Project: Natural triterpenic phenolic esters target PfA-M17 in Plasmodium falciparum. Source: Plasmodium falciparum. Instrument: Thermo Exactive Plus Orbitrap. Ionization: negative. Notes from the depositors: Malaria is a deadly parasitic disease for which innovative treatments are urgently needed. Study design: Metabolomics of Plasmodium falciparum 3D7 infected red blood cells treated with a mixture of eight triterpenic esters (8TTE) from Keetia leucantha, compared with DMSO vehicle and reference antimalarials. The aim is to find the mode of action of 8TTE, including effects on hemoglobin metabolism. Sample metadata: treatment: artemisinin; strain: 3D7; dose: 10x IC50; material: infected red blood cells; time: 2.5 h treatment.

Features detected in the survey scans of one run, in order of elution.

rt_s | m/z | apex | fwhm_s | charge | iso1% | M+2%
1229 | 471.342 | 5.7e5 | 14 | - | - | -
1229 | 320.199 | 5.5e5 | 5 | - | - | -
1229 | 427.235 | 5.2e5 | 4 | - | - | -
1229 | 475.316 | 4.4e5 | 11 | - | - | -
1230 | 365.279 | 3.9e6 | 6 | 1 | 23 | -
1230 | 355.295 | 1.9e6 | 7 | 1 | 22 | -
1230 | 371.326 | 1.1e6 | 5 | 1 | 21 | -
1230 | 479.311 | 8.2e5 | 29 | 1 | 29 | -
1230 | 428.263 | 5.4e5 | 10 | - | - | -
1230 | 251.164 | 4.7e5 | 4 | - | - | -
1230 | 437.373 | 4.0e5 | 5 | - | - | -
1230 | 387.249 | 3.9e5 | 5 | - | - | -
1231 | 455.420 | 1.7e6 | 10 | 1 | 29 | -
1231 | 447.306 | 6.6e5 | 7 | - | - | -
1231 | 457.399 | 4.6e5 | 12 | - | - | -
1231 | 447.321 | 4.4e5 | 9 | - | - | -
1231 | 305.175 | 6.2e5 | 5 | - | - | -
1231 | 403.272 | 6.0e5 | 12 | - | - | -
1231 | 346.237 | 5.5e5 | 6 | - | - | -
1232 | 535.373 | 6.7e5 | 6 | - | - | -
1232 | 265.227 | 4.4e5 | 6 | - | - | -
1233 | 300.217 | 1.7e6 | 6 | 1 | 16 | -
1233 | 322.237 | 1.1e6 | 11 | 1 | 21 | -
1233 | 387.285 | 1.6e6 | 7 | 1 | 19 | 67
1233 | 366.264 | 8.4e5 | 12 | - | - | -
1233 | 477.332 | 8.0e5 | 7 | 1 | 30 | -
1233 | 327.264 | 5.3e5 | 6 | - | - | -
1234 | 346.258 | 4.0e6 | 5 | 1 | 19 | -
1234 | 416.264 | 1.4e6 | 7 | 1 | 24 | -
1234 | 402.284 | 4.1e5 | 13 | - | - | -
1235 | 438.357 | 3.1e6 | 7 | 1 | 29 | -
1235 | 454.327 | 8.9e5 | 7 | 1 | 25 | -
1235 | 333.238 | 5.5e5 | 5 | - | - | -
1235 | 407.267 | 4.7e5 | 7 | - | - | -
1235 | 473.277 | 4.6e5 | 7 | - | - | -
1235 | 256.191 | 1.1e6 | 5 | - | - | -
1235 | 367.295 | 1.1e6 | 17 | 1 | 23 | -
1235 | 491.347 | 5.9e5 | 13 | 1 | 28 | -
1235 | 461.321 | 5.6e5 | 5 | - | - | -
1235 | 271.227 | 4.1e5 | 5 | - | - | -
1236 | 309.173 | 1.2e6 | 5 | 1 | 18 | -
1236 | 392.243 | 8.6e5 | 5 | 1 | 27 | -
1236 | 422.309 | 5.2e5 | 11 | - | - | -
1236 | 453.332 | 2.1e6 | 17 | 1 | 26 | 10
1236 | 262.180 | 1.4e6 | 5 | 1 | 20 | -
1236 | 676.160 | 4.3e5 | 9 | 1 | 40 | -
1236 | 316.248 | 4.2e5 | 5 | - | - | -
1237 | 523.373 | 4.1e6 | 8 | 1 | 30 | 6
1237 | 370.258 | 2.5e6 | 6 | 1 | 20 | -
1237 | 390.288 | 1.3e6 | 5 | - | - | -
1237 | 307.238 | 1.0e6 | 6 | 1 | 20 | -
1237 | 431.283 | 1.0e6 | 10 | - | - | -
1237 | 403.235 | 8.5e5 | 7 | 1 | 25 | 31
1237 | 511.373 | 6.3e5 | 16 | 1 | 24 | -
1237 | 414.332 | 3.2e6 | 6 | 1 | 25 | -
1237 | 389.256 | 2.4e6 | 5 | 1 | 20 | 31
1237 | 383.290 | 2.3e6 | 15 | 1 | 23 | -
1237 | 354.311 | 1.7e6 | 5 | 1 | 20 | -
1237 | 476.384 | 1.1e6 | 6 | 1 | 34 | -
1237 | 415.352 | 7.3e5 | 6 | 1 | 25 | -
1237 | 440.311 | 6.8e5 | 5 | - | - | -
1237 | 331.238 | 6.7e5 | 6 | - | - | -
1237 | 333.254 | 5.1e5 | 16 | - | - | -
1238 | 385.342 | 3.5e6 | 4 | 1 | 24 | -
1238 | 449.300 | 1.9e6 | 6 | 1 | 27 | -
1238 | 252.159 | 1.6e6 | 5 | 1 | 15 | -
1238 | 459.298 | 9.8e5 | 14 | 1 | 25 | 26
1238 | 443.311 | 6.6e5 | 49 | 1 | 26 | -
1238 | 447.358 | 6.1e5 | 9 | - | - | -
1238 | 269.222 | 2.8e6 | 9 | 1 | 16 | -
1238 | 321.253 | 8.1e5 | 5 | 1 | 20 | -
1239 | 348.253 | 2.6e6 | 7 | 1 | 23 | -
1239 | 352.248 | 2.1e6 | 7 | 1 | 23 | -
1239 | 279.162 | 4.9e5 | 4 | - | - | -
1240 | 325.285 | 3.7e6 | 6 | 1 | 20 | -
1240 | 361.261 | 2.5e6 | 5 | 1 | 20 | 33
1240 | 388.224 | 9.0e5 | 5 | 1 | 24 | 32
1240 | 413.336 | 7.9e5 | 6 | 1 | 27 | -
1240 | 440.300 | 7.1e5 | 6 | - | - | -
1240 | 358.278 | 4.9e5 | 10 | - | - | -
1240 | 447.334 | 8.4e5 | 6 | 1 | 27 | 27
1241 | 386.290 | 3.8e6 | 6 | 1 | 22 | -
1241 | 411.358 | 3.7e6 | 7 | 1 | 26 | -
1241 | 445.305 | 1.1e6 | 11 | 1 | 27 | -
1241 | 306.243 | 5.0e5 | 9 | - | - | -
1241 | 323.269 | 3.7e5 | 25 | - | - | -
1241 | 264.196 | 1.6e6 | 5 | 1 | 17 | -
1241 | 440.319 | 7.4e5 | 15 | - | - | -
1241 | 389.289 | 3.9e5 | 9 | - | - | -
1242 | 406.235 | 4.4e5 | 5 | - | - | -
1242 | 377.264 | 3.8e5 | 5 | - | - | -
1242 | 430.279 | 4.0e6 | 10 | - | - | -
1242 | 311.167 | 1.3e6 | 8 | 1 | 18 | -
1243 | 390.264 | 1.7e6 | 5 | 1 | 21 | -
1243 | 452.384 | 1.4e6 | 6 | 1 | 27 | -
1243 | 379.295 | 8.5e5 | 14 | 1 | 26 | -
1243 | 412.288 | 5.2e5 | 11 | - | - | -
1243 | 468.342 | 3.9e5 | 7 | - | - | -
1244 | 399.321 | 3.8e6 | 16 | 1 | 27 | -
1244 | 357.238 | 1.9e6 | 5 | 1 | 19 | -
1244 | 379.259 | 1.1e6 | 6 | 1 | 22 | -
1244 | 439.280 | 8.6e5 | 5 | 1 | 27 | -
1244 | 417.321 | 5.4e5 | 15 | - | - | -
1244 | 353.199 | 6.4e5 | 5 | - | - | -
1245 | 466.363 | 9.8e5 | 6 | 1 | 23 | -
1245 | 334.285 | 5.8e5 | 11 | - | - | -
1247 | 433.307 | 3.4e6 | 5 | 1 | 20 | -
1247 | 477.314 | 1.6e6 | 5 | 1 | 21 | -
1247 | 258.206 | 1.4e6 | 5 | 1 | 17 | -
1247 | 407.267 | 1.1e6 | 6 | - | - | -
1247 | 743.588 | 1.0e6 | 4 | 1 | 46 | -
1247 | 432.311 | 7.3e5 | 6 | - | - | -
1247 | 476.318 | 7.1e5 | 5 | - | - | -
1247 | 598.441 | 4.1e5 | 6 | - | - | -
1247 | 251.248 | 3.7e5 | 5 | - | - | -
1247 | 449.300 | 2.7e6 | 5 | 1 | 26 | -
1247 | 403.295 | 1.3e6 | 9 | 1 | 26 | 13
1247 | 293.186 | 6.3e5 | 5 | - | - | -
1247 | 485.277 | 4.9e5 | 5 | - | - | -
1247 | 745.500 | 4.1e5 | 50 | - | - | -
1248 | 334.238 | 2.5e6 | 5 | 1 | 24 | -
1248 | 373.306 | 5.4e5 | 6 | - | - | -
1249 | 397.306 | 3.1e6 | 12 | 1 | 25 | -
1249 | 498.426 | 5.1e5 | 22 | - | - | -
1249 | 373.261 | 1.0e6 | 7 | 1 | 18 | 34
1249 | 413.373 | 8.4e5 | 10 | 1 | 25 | -
1249 | 380.279 | 7.9e5 | 8 | - | - | -
1249 | 656.520 | 5.4e5 | 4 | 1 | 36 | -
1249 | 327.264 | 5.2e5 | 15 | - | - | -
1249 | 312.253 | 4.2e5 | 5 | - | - | -
1250 | 413.337 | 1.5e6 | 6 | 1 | 23 | -
1250 | 455.347 | 1.2e6 | 14 | 1 | 28 | -
1250 | 414.285 | 8.9e5 | 13 | 1 | 23 | -
1250 | 397.225 | 4.7e5 | 4 | - | - | -
1250 | 638.509 | 4.4e5 | 6 | - | - | -
1250 | 353.316 | 3.8e5 | 12 | - | - | -
1250 | 320.258 | 3.8e5 | 6 | - | - | -
1250 | 481.326 | 2.5e6 | 6 | 1 | 28 | -
1250 | 392.243 | 1.1e6 | 5 | 1 | 20 | -
1250 | 389.250 | 1.1e6 | 5 | 1 | 16 | -
1250 | 457.282 | 6.5e5 | 6 | 1 | 25 | 30
1250 | 706.535 | 4.9e5 | 5 | 1 | 42 | -
1250 | 622.514 | 4.0e5 | 5 | - | - | -
1251 | 346.239 | 2.5e6 | 5 | 1 | 15 | -
1251 | 390.246 | 2.2e6 | 5 | - | - | -
1251 | 445.306 | 1.5e6 | 6 | 1 | 28 | -
1251 | 569.451 | 6.3e5 | 4 | 1 | 31 | -
1251 | 337.285 | 1.6e6 | 12 | 1 | 23 | -
1252 | 653.520 | 1.2e6 | 4 | 1 | 39 | -
1253 | 412.269 | 3.8e6 | 6 | 1 | 25 | -
1253 | 451.316 | 1.5e6 | 25 | 1 | 28 | -
1253 | 404.267 | 1.1e6 | 5 | - | - | -
1253 | 324.253 | 7.0e5 | 8 | - | - | -
1253 | 456.343 | 6.6e5 | 7 | - | - | -
1253 | 692.556 | 3.9e5 | 6 | - | - | -
1253 | 438.332 | 5.1e5 | 6 | - | - | -
1254 | 269.222 | 1.1e6 | 5 | - | - | -
1254 | 339.300 | 5.4e5 | 11 | - | - | -
1254 | 453.332 | 3.1e6 | 6 | 1 | 26 | -
1254 | 407.326 | 2.6e6 | 8 | 1 | 25 | -
1254 | 433.306 | 2.0e6 | 5 | 1 | 25 | -
1254 | 482.358 | 8.8e5 | 8 | 1 | 27 | -
1254 | 652.535 | 6.9e5 | 6 | 1 | 35 | -
1254 | 458.314 | 5.8e5 | 9 | - | - | -
1254 | 422.337 | 4.9e5 | 9 | - | - | -
1255 | 447.306 | 1.4e6 | 5 | 1 | 22 | -
1255 | 808.511 | 3.8e5 | 62 | - | - | -
1255 | 283.229 | 3.7e5 | 5 | - | - | -
1255 | 342.264 | 2.6e6 | 5 | 1 | 20 | 49
1255 | 429.331 | 2.5e6 | 6 | 1 | 24 | -
1255 | 443.303 | 2.2e6 | 7 | 1 | 28 | 28
1255 | 336.253 | 1.3e6 | 6 | 1 | 22 | -
1255 | 421.378 | 6.7e5 | 10 | 1 | 30 | -
1255 | 568.467 | 6.4e5 | 9 | 1 | 32 | -
1255 | 317.249 | 5.1e5 | 9 | - | - | -
1255 | 263.212 | 4.0e5 | 6 | - | - | -
1255 | 655.536 | 3.9e5 | 5 | 1 | 39 | -
1256 | 691.571 | 1.7e6 | 4 | 1 | 43 | -
1256 | 373.269 | 8.6e5 | 6 | - | - | -
1256 | 512.405 | 4.6e5 | 6 | - | - | -
1256 | 420.293 | 4.0e5 | 6 | - | - | -
1256 | 567.483 | 3.4e6 | 4 | 1 | 33 | 6
1256 | 430.279 | 3.0e6 | 5 | 1 | 27 | -
1256 | 389.262 | 1.8e6 | 5 | - | - | -
1256 | 443.384 | 1.7e6 | 5 | 1 | 30 | -
1256 | 388.266 | 9.3e5 | 5 | - | - | -
1256 | 634.478 | 3.9e5 | 7 | 1 | 34 | -
1257 | 334.238 | 3.6e6 | 5 | 1 | 22 | -
1257 | 786.526 | 1.9e6 | 96 | 1 | 46 | -
1257 | 319.214 | 1.0e6 | 5 | - | - | -
1257 | 493.363 | 6.8e5 | 18 | 1 | 33 | -
1257 | 369.311 | 6.7e5 | 7 | 1 | 26 | -
1257 | 580.467 | 6.5e5 | 3 | - | - | -
1257 | 510.389 | 6.1e5 | 6 | 1 | 27 | -
1257 | 471.261 | 6.1e5 | 7 | - | - | -
1257 | 596.571 | 4.8e5 | 7 | - | - | -
1257 | 637.525 | 4.5e5 | 4 | - | - | -
1257 | 662.582 | 4.3e5 | 5 | - | - | -
1257 | 695.603 | 4.0e5 | 5 | - | - | -
1257 | 566.451 | 3.9e5 | 6 | - | - | -
1257 | 445.290 | 3.9e5 | 5 | - | - | -
1258 | 435.285 | 1.3e6 | 5 | 1 | 24 | 36
1258 | 447.334 | 8.7e5 | 11 | 1 | 28 | 26
1258 | 863.562 | 7.4e5 | 45 | 1 | 45 | -
1258 | 363.241 | 6.5e5 | 5 | - | - | -
1258 | 771.515 | 6.0e5 | 47 | 1 | 46 | -
1258 | 578.488 | 5.7e5 | 5 | 1 | 42 | -
1258 | 378.336 | 5.2e5 | 7 | - | - | -
1258 | 417.287 | 5.2e5 | 9 | - | - | -
1258 | 744.552 | 4.9e5 | 66 | - | - | -
1258 | 414.313 | 4.7e5 | 6 | - | - | -
1258 | 624.530 | 4.7e5 | 4 | - | - | -
1258 | 305.211 | 4.3e5 | 8 | - | - | -
1258 | 459.334 | 4.1e5 | 5 | - | - | -
1258 | 267.195 | 3.7e5 | 10 | - | - | -
1259 | 483.378 | 1.5e6 | 6 | 1 | 33 | -
1259 | 411.358 | 1.4e6 | 7 | 1 | 26 | -
1259 | 376.261 | 1.0e6 | 5 | - | - | -
1259 | 262.180 | 5.5e5 | 6 | - | - | -
1260 | 512.441 | 6.2e5 | 16 | - | - | -
1260 | 429.368 | 4.5e5 | 6 | - | - | -
1260 | 390.288 | 5.1e5 | 6 | - | - | -
1261 | 499.373 | 8.5e5 | 7 | 1 | 25 | -
1261 | 461.322 | 6.9e5 | 8 | - | - | -
1261 | 475.329 | 5.2e5 | 5 | - | - | -
1261 | 414.332 | 4.8e5 | 7 | - | - | -
1262 | 481.399 | 1.7e6 | 6 | 1 | 29 | -
1262 | 325.183 | 1.2e6 | 8 | 1 | 20 | -
1262 | 377.279 | 8.7e5 | 10 | 1 | 25 | -
1263 | 405.311 | 6.5e5 | 6 | 1 | 24 | -
1263 | 441.287 | 4.0e5 | 6 | - | - | -
1263 | 472.329 | 4.5e5 | 7 | - | - | -
1264 | 496.374 | 7.1e5 | 8 | 1 | 25 | -
1264 | 612.493 | 4.2e5 | 4 | - | - | -
1264 | 465.331 | 3.4e6 | 8 | 1 | 29 | 5
1264 | 399.358 | 1.8e6 | 8 | - | - | -
1264 | 343.295 | 1.2e6 | 5 | 1 | 20 | -
1264 | 568.431 | 1.1e6 | 6 | 1 | 33 | -
1266 | 374.264 | 6.8e5 | 6 | 1 | 27 | -
1266 | 448.305 | 3.8e5 | 6 | - | - | -
1266 | 400.361 | 4.5e5 | 8 | - | - | -
1267 | 337.285 | 2.2e6 | 8 | 1 | 22 | -
1267 | 373.261 | 1.5e6 | 7 | - | - | -
1267 | 368.327 | 1.0e6 | 6 | 1 | 22 | -
1267 | 755.660 | 7.8e5 | 5 | 1 | 48 | -
1267 | 387.321 | 4.8e5 | 5 | 1 | 22 | -
1268 | 399.321 | 2.1e6 | 7 | 1 | 25 | -
1268 | 367.295 | 1.4e6 | 6 | 1 | 22 | -
1268 | 404.303 | 6.9e5 | 6 | - | - | -
1268 | 457.363 | 6.8e5 | 8 | 1 | 26 | -
1268 | 443.347 | 6.3e5 | 11 | - | - | -
1268 | 345.255 | 5.0e5 | 5 | - | - | -
1268 | 475.390 | 2.1e6 | 5 | 1 | 26 | -
1268 | 474.394 | 5.5e5 | 5 | - | - | -
1268 | 380.279 | 5.0e5 | 6 | 1 | 24 | -
1268 | 519.397 | 4.9e5 | 6 | 1 | 25 | -
1268 | 499.337 | 4.3e5 | 7 | 1 | 30 | -
1269 | 384.274 | 3.1e6 | 5 | 1 | 22 | -
1269 | 324.253 | 4.4e5 | 7 | - | - | -
1270 | 365.280 | 2.5e6 | 6 | 1 | 24 | -
1270 | 334.239 | 1.4e6 | 4 | 1 | 12 | -
1271 | 345.280 | 9.7e5 | 11 | - | - | -
1271 | 445.319 | 9.4e5 | 8 | 1 | 28 | 26
1271 | 568.503 | 8.4e5 | 16 | - | - | -
1271 | 409.342 | 7.7e5 | 13 | 1 | 23 | -
1271 | 430.327 | 5.7e5 | 6 | - | - | -
1271 | 461.314 | 5.7e5 | 7 | 1 | 27 | -
1271 | 381.311 | 4.7e5 | 8 | - | - | -
1271 | 444.343 | 4.3e5 | 7 | - | - | -
1271 | 485.358 | 1.2e6 | 9 | 1 | 29 | -
1272 | 263.164 | 3.0e6 | 6 | 1 | 16 | -
1273 | 355.295 | 3.7e6 | 7 | 1 | 22 | -
1273 | 430.279 | 2.0e6 | 5 | 1 | 24 | -
1273 | 433.307 | 9.6e5 | 6 | 1 | 24 | -
1273 | 414.285 | 6.4e5 | 18 | 1 | 24 | -
1273 | 311.222 | 3.9e5 | 5 | - | - | -
1273 | 376.261 | 1.9e6 | 5 | 1 | 17 | -
1273 | 443.384 | 1.3e6 | 6 | 1 | 27 | -
1273 | 391.272 | 1.1e6 | 7 | 1 | 18 | 28
1273 | 486.389 | 9.7e5 | 29 | 1 | 28 | -
1273 | 428.336 | 5.7e5 | 5 | 1 | 28 | -
1273 | 297.242 | 5.6e5 | 6 | - | - | -
1273 | 340.284 | 5.3e5 | 5 | - | - | -
1274 | 453.368 | 1.3e6 | 10 | 1 | 28 | -
1274 | 397.342 | 5.3e5 | 7 | 1 | 27 | -
1275 | 495.378 | 5.3e5 | 7 | 1 | 25 | -
1275 | 493.327 | 4.9e5 | 7 | 1 | 34 | -
1275 | 424.353 | 3.8e5 | 7 | - | - | -
1275 | 443.303 | 1.2e6 | 6 | 1 | 28 | 28
1276 | 399.358 | 1.2e6 | 6 | 1 | 25 | -
1276 | 393.311 | 8.8e5 | 8 | 1 | 24 | -
1277 | 359.290 | 6.4e5 | 8 | 1 | 21 | -
1277 | 299.269 | 4.0e5 | 8 | - | - | -
1277 | 368.279 | 7.1e5 | 11 | 1 | 20 | -
1278 | 470.358 | 7.3e5 | 6 | 1 | 24 | -
1278 | 337.204 | 3.9e5 | 5 | - | - | -
1279 | 319.227 | 3.0e6 | 7 | 1 | 21 | -
1279 | 465.332 | 3.0e6 | 6 | 1 | 25 | -
1279 | 399.285 | 1.7e6 | 7 | 1 | 24 | -
1280 | 431.311 | 1.2e6 | 5 | 1 | 22 | -
1280 | 384.253 | 8.8e5 | 5 | 1 | 26 | -
1280 | 368.327 | 5.8e5 | 5 | 1 | 22 | -
1280 | 425.301 | 2.2e6 | 6 | 1 | 25 | -
1280 | 404.304 | 1.4e6 | 5 | - | - | -
1280 | 428.348 | 1.4e6 | 5 | 1 | 26 | -
1280 | 407.267 | 4.8e5 | 6 | - | - | -
1280 | 406.301 | 4.0e5 | 5 | - | - | -
1281 | 674.180 | 3.1e6 | 11 | 1 | 42 | 9
1281 | 632.170 | 1.4e6 | 10 | 1 | 39 | 9
1281 | 646.186 | 1.1e6 | 9 | 1 | 40 | 8
1281 | 457.399 | 7.5e5 | 8 | 1 | 23 | -
1281 | 290.175 | 4.8e5 | 5 | - | - | -
1281 | 378.336 | 1.0e6 | 7 | 1 | 25 | -
1282 | 339.199 | 4.6e5 | 8 | 1 | 22 | -
1283 | 407.327 | 3.0e6 | 6 | 1 | 25 | -
1283 | 272.222 | 3.0e6 | 5 | 1 | 16 | -
1283 | 474.394 | 1.2e6 | 6 | - | - | -
1283 | 306.243 | 5.6e5 | 5 | 1 | 24 | -
1283 | 439.353 | 5.4e5 | 7 | 1 | 32 | -
1283 | 827.754 | 4.5e5 | 5 | 1 | 54 | -
1283 | 837.701 | 4.2e5 | 5 | 1 | 60 | -
1283 | 792.717 | 4.0e5 | 5 | 1 | 48 | -
1283 | 518.401 | 3.8e5 | 6 | - | - | -
1283 | 526.457 | 2.3e6 | 10 | 1 | 34 | 5
1283 | 481.399 | 1.8e6 | 6 | 1 | 32 | -
1283 | 519.397 | 8.4e5 | 6 | 1 | 24 | -
1283 | 373.261 | 6.1e5 | 6 | 1 | 21 | -
1284 | 423.321 | 3.1e6 | 7 | 1 | 27 | 4
1284 | 412.317 | 8.4e5 | 5 | 1 | 23 | -
1284 | 337.285 | 2.3e6 | 12 | 1 | 22 | -
1284 | 495.342 | 1.6e6 | 5 | 1 | 25 | -
1284 | 340.248 | 4.8e5 | 7 | - | - | -
1284 | 290.211 | 4.5e5 | 5 | - | - | -
1285 | 469.435 | 1.7e6 | 8 | 1 | 31 | -
1285 | 342.263 | 4.8e5 | 6 | - | - | -
1285 | 469.399 | 3.9e5 | 10 | - | - | -
1285 | 769.675 | 2.3e6 | 4 | 1 | 48 | 12
1285 | 401.337 | 1.0e6 | 7 | 1 | 26 | -
1286 | 411.358 | 8.6e5 | 8 | 1 | 28 | -
1288 | 529.384 | 4.2e5 | 6 | 1 | 32 | -
1288 | 443.347 | 3.9e6 | 5 | 1 | 26 | 4
1288 | 582.446 | 2.9e6 | 6 | 1 | 35 | 6
1288 | 357.311 | 1.9e6 | 6 | 1 | 20 | -
1288 | 471.378 | 1.3e6 | 30 | - | - | -
1288 | 418.290 | 1.1e6 | 6 | - | - | -
1288 | 473.321 | 9.3e5 | 6 | 1 | 24 | -
1288 | 445.326 | 7.0e5 | 6 | 1 | 23 | -
1288 | 397.342 | 6.2e5 | 6 | 1 | 26 | -
1288 | 297.253 | 4.7e5 | 6 | - | - | -
1288 | 515.404 | 4.6e5 | 5 | 1 | 26 | -
1288 | 459.342 | 4.3e5 | 6 | - | - | -
1288 | 339.300 | 4.2e5 | 8 | - | - | -
1288 | 497.394 | 3.7e5 | 7 | - | - | -
1289 | 401.301 | 3.9e6 | 7 | 1 | 25 | -
1289 | 528.472 | 5.3e5 | 6 | 1 | 35 | -
1289 | 432.382 | 1.5e6 | 7 | 1 | 30 | -
1289 | 481.363 | 7.5e5 | 11 | 1 | 31 | -
1289 | 349.248 | 4.1e5 | 6 | - | - | -
1290 | 640.524 | 1.0e6 | 4 | 1 | 37 | -
1290 | 423.358 | 5.7e5 | 6 | 1 | 27 | -
1290 | 386.290 | 4.9e5 | 6 | 1 | 21 | -
1291 | 468.379 | 8.1e5 | 8 | 1 | 29 | -
1292 | 346.239 | 1.1e6 | 6 | 1 | 17 | -
1292 | 459.334 | 5.2e5 | 5 | 1 | 26 | 32
1292 | 533.412 | 1.7e6 | 6 | 1 | 26 | 6
1293 | 488.410 | 3.3e6 | 6 | - | - | -
1293 | 855.784 | 2.8e6 | 5 | 1 | 57 | 16
1293 | 509.392 | 4.3e5 | 6 | - | - | -
1293 | 428.384 | 4.2e5 | 2 | - | - | -
1293 | 286.237 | 1.2e6 | 6 | 1 | 18 | -
1293 | 532.416 | 8.0e5 | 6 | - | - | -
1293 | 503.422 | 6.5e5 | 6 | 1 | 30 | -
1294 | 441.404 | 4.2e5 | 5 | 1 | 27 | -
1294 | 354.264 | 6.2e5 | 10 | 1 | 23 | -
1294 | 442.363 | 4.8e5 | 6 | 1 | 22 | -
1294 | 370.258 | 4.0e5 | 5 | 1 | 23 | -
1295 | 281.247 | 3.5e6 | 8 | 1 | 19 | -
1296 | 338.269 | 8.6e5 | 6 | 1 | 22 | -
1296 | 373.269 | 7.2e5 | 5 | 1 | 18 | 15
1296 | 266.211 | 5.4e5 | 7 | 1 | 17 | -
1297 | 324.253 | 1.3e6 | 6 | 1 | 21 | -
1298 | 421.306 | 6.2e5 | 7 | 1 | 25 | -
1298 | 379.295 | 5.0e5 | 7 | 1 | 32 | -
1298 | 459.306 | 4.0e5 | 6 | 1 | 23 | -
1299 | 475.391 | 3.0e6 | 5 | 1 | 28 | 4
1299 | 272.222 | 9.6e5 | 5 | 1 | 19 | -
1299 | 519.397 | 8.4e5 | 5 | 1 | 29 | -
1299 | 474.395 | 7.5e5 | 5 | - | - | -
1299 | 518.401 | 4.2e5 | 5 | - | - | -
1300 | 428.311 | 2.5e6 | 6 | 1 | 24 | 4
1300 | 455.420 | 9.3e5 | 6 | 1 | 31 | -
1300 | 459.335 | 9.0e5 | 5 | 1 | 24 | 33
1300 | 435.321 | 6.7e5 | 6 | 1 | 26 | -
1301 | 719.484 | 1.1e6 | 34 | - | - | -
1301 | 423.358 | 4.9e5 | 5 | 1 | 31 | -
1304 | 359.290 | 2.7e6 | 14 | 1 | 22 | -
1304 | 498.390 | 4.0e5 | 5 | 1 | 30 | -
1305 | 385.342 | 2.1e6 | 5 | 1 | 24 | -
1305 | 299.269 | 1.3e6 | 14 | 1 | 18 | -
1305 | 445.327 | 5.2e5 | 6 | 1 | 28 | -
